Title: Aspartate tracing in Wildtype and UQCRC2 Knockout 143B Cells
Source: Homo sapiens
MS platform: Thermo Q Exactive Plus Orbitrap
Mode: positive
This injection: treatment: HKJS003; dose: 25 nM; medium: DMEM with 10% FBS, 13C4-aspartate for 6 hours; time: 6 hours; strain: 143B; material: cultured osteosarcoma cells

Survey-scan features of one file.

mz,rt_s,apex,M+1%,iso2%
162.058,165,8.7e4,-,-
215.150,165,8.3e4,-,-
99.092,165,4.7e4,-,-
137.059,165,2.8e4,-,-
237.196,166,6.6e4,-,-
332.331,166,5.8e4,-,-
476.306,166,3.3e4,-,-
147.080,166,3.1e4,-,-
226.216,166,2.7e4,-,-
256.169,168,8.2e4,-,-
509.184,168,7.7e4,-,-
181.108,168,5.9e4,-,-
359.003,168,4.1e4,-,-
151.086,168,3.7e4,-,-
256.175,168,3.4e4,-,-
212.118,168,3.4e4,-,-
716.435,168,3.1e4,-,-
128.954,168,3.1e4,-,-
129.139,169,2.0e5,-,-
198.106,169,1.2e5,-,-
169.170,169,7.2e4,-,-
231.149,169,7.2e4,-,-
147.092,169,7.0e4,-,-
115.123,169,5.8e4,-,-
165.139,169,5.4e4,-,-
158.129,169,4.4e4,-,-
156.981,169,3.7e4,-,-
101.071,169,3.6e4,-,-
185.128,169,3.6e4,-,-
125.096,169,3.4e4,-,-
139.086,169,2.9e4,-,-
335.279,170,4.8e4,-,-
120.089,170,4.0e4,-,-
264.084,170,3.7e4,-,-
222.116,170,3.6e4,-,-
892.539,170,3.4e4,-,-
116.053,172,1.2e5,-,-
465.029,172,5.9e4,-,-
90.055,172,4.0e4,-,-
332.185,172,3.6e4,-,-
129.070,172,3.5e4,-,-
143.118,173,2.1e5,-,-
382.041,173,1.3e5,-,-
209.107,173,1.2e5,-,-
218.175,173,1.2e5,-,-
153.138,173,1.2e5,-,-
435.167,173,1.2e5,-,-
167.154,173,1.0e5,-,-
161.107,173,7.9e4,-,-
140.126,173,5.9e4,-,-
156.050,173,5.4e4,-,-
73.029,173,4.2e4,-,-
220.169,173,4.0e4,-,-
106.086,173,3.4e4,-,-
75.094,173,3.4e4,-,-
214.180,173,3.2e4,-,-
206.154,173,3.2e4,-,-
466.026,175,1.0e5,-,-
340.393,175,6.6e4,-,-
292.037,175,4.1e4,-,-
192.102,175,3.1e4,-,-
296.043,176,1.8e5,-,-
144.065,176,1.4e5,-,-
242.284,176,8.1e4,-,-
291.049,176,7.5e4,-,-
324.216,176,5.9e4,-,-
193.095,176,4.6e4,-,-
127.112,176,3.0e4,-,-
221.016,178,2.3e5,-,-
464.030,178,1.8e5,-,-
118.069,178,1.6e5,-,-
400.068,178,1.5e5,-,-
402.064,178,8.2e4,-,-
290.041,178,6.5e4,-,-
99.056,178,5.3e4,-,-
114.066,178,4.3e4,-,-
565.352,178,4.1e4,-,-
316.175,178,3.8e4,-,-
804.487,178,3.7e4,-,-
285.180,178,3.0e4,-,-
192.069,179,1.1e5,-,-
223.015,179,9.9e4,-,-
298.041,179,9.7e4,-,-
391.283,179,4.7e4,-,-
134.117,179,4.2e4,-,-
517.428,179,4.0e4,-,-
102.055,179,3.3e4,-,-
120.048,181,6.9e4,-,-
87.100,181,5.8e4,-,-
109.076,181,5.0e4,-,-
476.306,181,4.3e4,-,-
212.118,181,3.9e4,-,-
402.211,182,4.1e4,-,-
174.058,182,3.7e4,-,-
98.060,182,3.4e4,-,-
171.109,182,2.9e4,-,-
79.017,184,1.2e5,-,-
130.050,184,5.0e4,-,-
225.138,184,4.7e4,-,-
287.080,184,4.7e4,-,-
